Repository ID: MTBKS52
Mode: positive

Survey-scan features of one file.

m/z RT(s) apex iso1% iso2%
620.613 1015 2.7e1 - -
560.510 1015 1.5e1 - -
552.543 1015 2.7e1 - -
604.584 1015 2.4e1 - -
611.626 1015 1.0e1 - -
673.662 1015 7.1e0 - -
718.730 1015 7.1e0 - -
592.582 1016 3.0e1 - -
568.587 1016 3.0e1 - -
580.588 1016 2.8e1 - -
536.516 1016 1.8e1 - -
129.990 1016 1.6e1 - -
259.151 1016 1.5e1 - -
630.597 1016 1.4e1 - -
596.613 1016 2.1e1 - -
112.085 1016 1.1e1 - -
648.648 1017 1.9e1 - -
547.513 1017 1.3e1 - -
331.215 1017 1.0e1 - -
487.371 1017 2.0e1 - -
486.260 1017 1.3e1 - -
264.155 1017 7.1e0 - -
634.623 1018 2.0e1 - -
341.294 1018 2.2e1 - -
535.505 1018 1.3e1 - -
282.285 1019 4.0e1 - -
109.103 1019 1.1e1 - -
698.660 1019 4.7e1 - -
340.026 1019 3.9e1 52 -
198.188 1019 3.5e1 - -
249.168 1019 3.4e1 - -
212.202 1019 3.4e1 - -
268.261 1019 3.3e1 - -
221.184 1019 2.2e1 - -
704.662 1019 1.3e1 - -
408.321 1020 4.7e1 - -
193.160 1020 4.2e1 - -
336.334 1020 3.6e1 - -
458.338 1020 1.2e1 - -
377.328 1020 1.5e1 - -
211.173 1021 5.1e1 - -
173.130 1021 1.8e1 - -
559.485 1021 1.1e1 - -
548.517 1021 2.8e1 - -
149.024 1021 1.4e1 - -
609.492 1021 7.5e0 - -
596.477 1021 7.4e0 - -
251.187 1022 4.9e1 - -
598.547 1022 1.0e1 - -
564.546 1022 2.8e1 - -
391.291 1022 2.6e1 - -
562.535 1022 2.2e1 - -
592.582 1023 3.1e1 - -
103.959 1023 2.5e1 - -
111.018 1023 2.4e1 - -
632.617 1023 2.4e1 - -
692.700 1023 1.4e1 - -
170.106 1023 1.0e1 - -
560.519 1023 1.8e1 - -
215.135 1023 1.7e1 - -
571.481 1023 1.7e1 - -
572.519 1023 1.4e1 - -
591.572 1023 1.2e1 - -
607.594 1024 2.0e1 - -
129.995 1024 1.9e1 - -
651.651 1024 1.5e1 - -
158.966 1024 1.5e1 - -
533.504 1024 1.4e1 - -
341.353 1024 1.4e1 - -
554.554 1024 3.8e1 - -
576.543 1024 3.1e1 - -
577.556 1024 1.7e1 - -
525.516 1024 1.2e1 - -
147.930 1024 9.1e0 - -
606.605 1025 3.7e1 - -
566.557 1025 3.6e1 - -
618.593 1025 2.9e1 - -
630.582 1025 2.4e1 - -
718.738 1025 1.0e1 - -
558.491 1025 9.8e0 - -
530.467 1025 8.1e0 - -
146.983 1025 4.2e1 - -
620.605 1025 3.7e1 - -
580.578 1025 3.5e1 - -
660.648 1025 2.2e1 - -
596.620 1026 2.8e1 - -
393.307 1026 2.2e1 - -
747.540 1026 1.9e1 - -
561.512 1026 1.9e1 - -
141.965 1026 1.0e1 - -
182.194 1026 3.7e1 - -
568.581 1026 3.1e1 - -
582.604 1026 3.0e1 - -
538.538 1026 2.9e1 - -
623.640 1026 1.5e1 - -
422.386 1026 1.1e1 - -
340.176 1026 7.1e0 - -
595.605 1027 2.8e1 - -
635.635 1027 2.1e1 - -
662.676 1027 2.1e1 - -
